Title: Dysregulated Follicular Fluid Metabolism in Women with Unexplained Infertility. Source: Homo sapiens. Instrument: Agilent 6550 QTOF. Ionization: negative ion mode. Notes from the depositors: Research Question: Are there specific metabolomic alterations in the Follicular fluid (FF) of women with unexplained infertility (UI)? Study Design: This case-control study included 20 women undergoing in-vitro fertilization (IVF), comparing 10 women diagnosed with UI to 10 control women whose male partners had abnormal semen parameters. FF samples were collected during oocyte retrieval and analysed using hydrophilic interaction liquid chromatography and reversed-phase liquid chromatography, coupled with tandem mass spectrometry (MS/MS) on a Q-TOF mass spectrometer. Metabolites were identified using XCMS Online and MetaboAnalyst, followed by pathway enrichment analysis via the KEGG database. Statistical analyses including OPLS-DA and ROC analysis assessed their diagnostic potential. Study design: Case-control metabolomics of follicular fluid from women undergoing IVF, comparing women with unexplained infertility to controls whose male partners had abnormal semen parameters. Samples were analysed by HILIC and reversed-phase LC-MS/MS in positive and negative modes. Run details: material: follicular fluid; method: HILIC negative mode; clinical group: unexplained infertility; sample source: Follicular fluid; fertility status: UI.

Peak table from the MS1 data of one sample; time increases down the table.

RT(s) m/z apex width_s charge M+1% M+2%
73 744.5445 1.8e4 14 - - -
73 411.3788 1.4e4 10 - - -
73 778.5479 1.4e4 14 1 47 47
73 333.2729 8.3e3 10 - - -
73 858.5996 6.4e3 10 1 46 -
73 366.9350 1.8e3 14 - - -
76 281.2447 1.6e5 14 1 17 -
76 279.2291 1.5e5 14 1 17 -
76 303.2287 9.4e4 14 1 21 -
76 473.2771 9.1e4 14 1 32 -
76 327.2285 7.0e4 10 1 23 -
76 329.2440 6.5e4 14 - - -
76 255.2287 3.8e4 14 1 18 -
76 441.3890 2.7e4 10 - - -
76 305.2436 2.1e4 14 - - -
76 283.2584 1.7e4 14 - - -
76 439.3733 1.4e4 14 - - -
76 253.2131 1.3e4 10 - - -
76 850.4841 1.1e4 19 - - -
76 477.3635 1.1e4 10 - - -
76 307.2594 1.0e4 14 - - -
76 852.4870 9.7e3 19 1 41 -
76 878.5071 7.7e3 19 - - -
76 734.5256 7.2e3 16 - - -
76 880.5117 5.2e3 19 1 38 -
76 647.4920 4.7e3 10 - - -
76 421.2209 4.3e3 16 - - -
76 866.4566 2.2e3 40 - - -
80 173.0421 9.5e3 33 - - -
80 299.2542 6.0e3 17 - - -
80 297.2388 5.8e3 20 - - -
80 137.0298 3.0e3 55 - - -
80 383.3466 2.0e3 28 - - -
84 845.6211 4.9e4 39 1 62 -
84 487.2992 1.8e4 39 1 28 -
84 309.1683 9.7e3 42 - - -
84 353.1963 6.2e3 29 - - -
84 774.5360 5.5e3 33 1 54 -
84 397.2216 3.5e3 25 - - -
84 769.6118 3.2e3 43 - - -
84 772.5212 3.0e3 43 1 66 -
84 321.2097 2.9e3 22 - - -
84 903.5733 2.8e3 43 1 62 -
84 295.2229 2.7e3 17 - - -
84 862.6389 2.2e3 33 1 63 64
84 877.5632 2.1e3 37 - - -
84 773.5719 2.0e3 51 - - -
89 847.6357 7.7e4 43 1 45 41
89 265.1439 6.1e4 30 - - -
89 819.6062 2.7e4 43 - - -
89 750.5346 1.8e4 39 1 53 24
89 766.5406 1.5e4 62 - - -
89 793.5856 1.5e4 36 - - -
89 763.5430 1.4e4 39 1 61 -
89 748.5223 1.1e4 30 1 46 -
89 722.5047 1.1e4 39 1 68 -
89 746.5076 8.6e3 56 - - -
89 465.2972 7.9e3 22 1 33 -
89 791.5712 7.8e3 42 - - -
89 833.6199 7.5e3 39 - - -
89 857.6629 6.3e3 48 1 49 -
89 313.2335 4.1e3 18 - - -
89 762.5028 3.8e3 35 - - -
89 831.6464 3.0e3 67 - - -
89 713.5486 2.8e3 44 1 47 -
89 775.5855 2.7e3 48 - - -
89 803.6148 1.7e3 26 - - -
93 737.5295 1.7e5 39 1 39 35
93 821.6146 3.0e4 39 1 42 30
93 765.5570 2.9e4 43 - - -
93 687.5368 2.7e4 39 1 41 13
93 735.5137 2.5e4 39 1 43 -
93 747.5555 1.6e4 48 1 49 19
93 767.5522 1.2e4 39 - - -
93 835.6308 7.8e3 43 1 48 34
93 797.6431 6.3e3 43 1 49 29
93 685.5198 5.0e3 39 1 43 -
93 715.5659 4.6e3 39 1 45 -
93 771.6277 2.6e3 48 - - -
93 811.4622 2.2e3 32 - - -
93 743.5963 1.9e3 30 - - -
98 339.1951 3.3e4 39 1 21 -
98 797.4871 7.6e3 36 1 42 25
98 855.4437 2.2e3 26 - - -
98 397.1548 2.0e3 26 - - -
98 881.5743 1.9e3 48 - - -
98 880.5772 1.8e3 53 - - -
102 213.0188 6.7e3 49 - - -
102 905.5860 4.8e3 48 1 53 71
102 236.1014 3.1e3 35 - - -
102 220.1428 2.2e3 33 - - -
102 813.4590 1.8e3 26 1 54 -
106 325.1797 4.5e4 43 1 20 6
106 557.4508 4.1e4 22 1 34 -
106 347.2542 3.6e4 18 1 25 -
106 311.1641 3.6e4 30 1 18 -
106 559.4653 2.4e4 22 1 35 -
106 709.4969 8.3e3 40 1 44 44
106 495.3986 8.0e3 18 - - -
106 561.4800 7.3e3 22 - - -
106 395.2683 4.4e3 43 - - -
106 555.4366 3.3e3 31 - - -
106 726.5320 3.3e3 44 - - -
106 394.2750 2.7e3 39 - - -
106 698.4998 2.5e3 35 - - -
106 659.5053 2.5e3 35 - - -
106 383.1379 1.9e3 30 - - -
110 595.4870 6.8e4 18 1 34 8
110 593.4710 4.0e4 18 1 37 -
110 575.4604 2.2e4 26 1 36 -
110 573.4459 1.7e4 22 1 39 -
110 549.4450 1.5e4 18 1 31 -
110 669.4504 1.4e4 18 1 35 -
110 577.4756 1.3e4 31 1 36 29
110 503.4035 1.2e4 21 1 34 -
110 521.4138 1.1e4 27 1 38 -
110 321.2374 9.9e3 21 - - -
110 501.3877 8.9e3 21 1 31 -
110 591.4546 8.5e3 22 1 35 -
110 551.4604 8.3e3 45 1 38 -
110 395.1840 8.2e3 18 - - -
110 323.2539 7.4e3 18 - - -
110 297.2386 5.9e3 22 - - -
110 529.4189 5.7e3 21 - - -
110 449.3564 5.6e3 36 1 30 -
110 531.4339 5.5e3 21 - - -
110 473.3565 5.2e3 32 1 38 -
110 293.2065 4.5e3 13 - - -
110 697.4799 4.0e3 18 - - -
110 505.4183 3.6e3 26 - - -
110 547.4296 3.5e3 36 - - -
110 475.3714 3.4e3 92 - - -
110 477.3850 3.1e3 22 - - -
110 425.3572 3.1e3 26 - - -
110 589.4395 2.7e3 27 - - -
110 569.4693 2.4e3 18 - - -
110 298.1522 2.2e3 35 - - -
110 152.0326 2.2e3 71 - - -
110 714.4993 1.8e3 40 - - -
116 367.1536 1.0e5 22 1 19 -
116 655.4347 6.1e3 18 - - -
116 641.4184 5.6e3 13 - - -
116 425.1105 3.8e3 19 - - -
116 567.4550 3.2e3 24 - - -
116 983.0246 2.7e3 44 - - -
116 977.0266 2.5e3 40 - - -
116 943.0240 2.4e3 32 - - -
116 571.4308 2.3e3 40 - - -
116 973.0292 2.2e3 94 - - -
116 829.0146 2.1e3 41 - - -
116 897.0174 2.1e3 45 - - -
116 947.0258 2.1e3 19 - - -
116 823.0183 2.1e3 54 - - -
116 853.0226 2.1e3 126 - - -
116 817.0192 2.1e3 73 - - -
116 895.0237 2.0e3 124 - - -
116 957.0288 2.0e3 138 - - -
116 821.0169 2.0e3 45 - - -
116 893.0243 2.0e3 76 - - -
116 881.0102 1.9e3 36 - - -
116 451.3691 1.9e3 49 - - -
116 793.0175 1.9e3 35 - - -
116 833.0199 1.9e3 156 - - -
116 791.0153 1.8e3 73 - - -
116 825.0194 1.8e3 119 - - -
116 801.0213 1.7e3 82 - - -
124 369.1673 2.1e4 22 1 22 -
124 431.3106 5.8e3 27 1 30 -
124 600.3811 4.6e3 32 1 37 -
134 816.5236 8.6e4 27 - - -
134 845.5575 3.3e4 31 - - -
134 826.5503 1.8e4 27 1 49 -
134 847.5650 1.5e4 23 1 59 -
134 838.9306 1.3e4 27 1 19 -
134 854.5797 1.2e4 27 - - -
134 850.5522 6.3e3 27 - - -
134 857.5948 2.7e3 36 - - -
134 209.1506 2.6e3 44 - - -
134 833.6044 2.5e3 28 - - -
134 853.5645 2.4e3 23 - - -
138 820.5528 1.1e5 27 - - -
138 818.5327 6.7e4 32 - - -
138 802.5496 3.6e4 27 1 44 -
138 830.5780 2.2e4 27 - - -
138 804.5616 1.5e4 32 1 42 -
138 832.5871 5.2e3 23 - - -
138 854.4892 3.7e3 63 - - -
138 879.5108 2.6e3 50 - - -
138 881.5127 1.8e3 45 1 65 -
142 792.5243 1.6e5 28 1 42 64
142 769.5358 3.1e3 55 - - -
142 853.4871 2.9e3 32 - - -
147 172.9881 4.7e3 28 - - -
147 602.2938 2.4e3 88 - - -
147 588.3213 2.1e3 64 - - -
151 558.3252 6.0e4 65 1 26 32
151 508.3340 3.1e4 65 1 28 -
151 568.3542 1.0e4 65 1 31 -
151 473.2762 5.5e3 47 - - -
151 528.2996 5.0e3 74 - - -
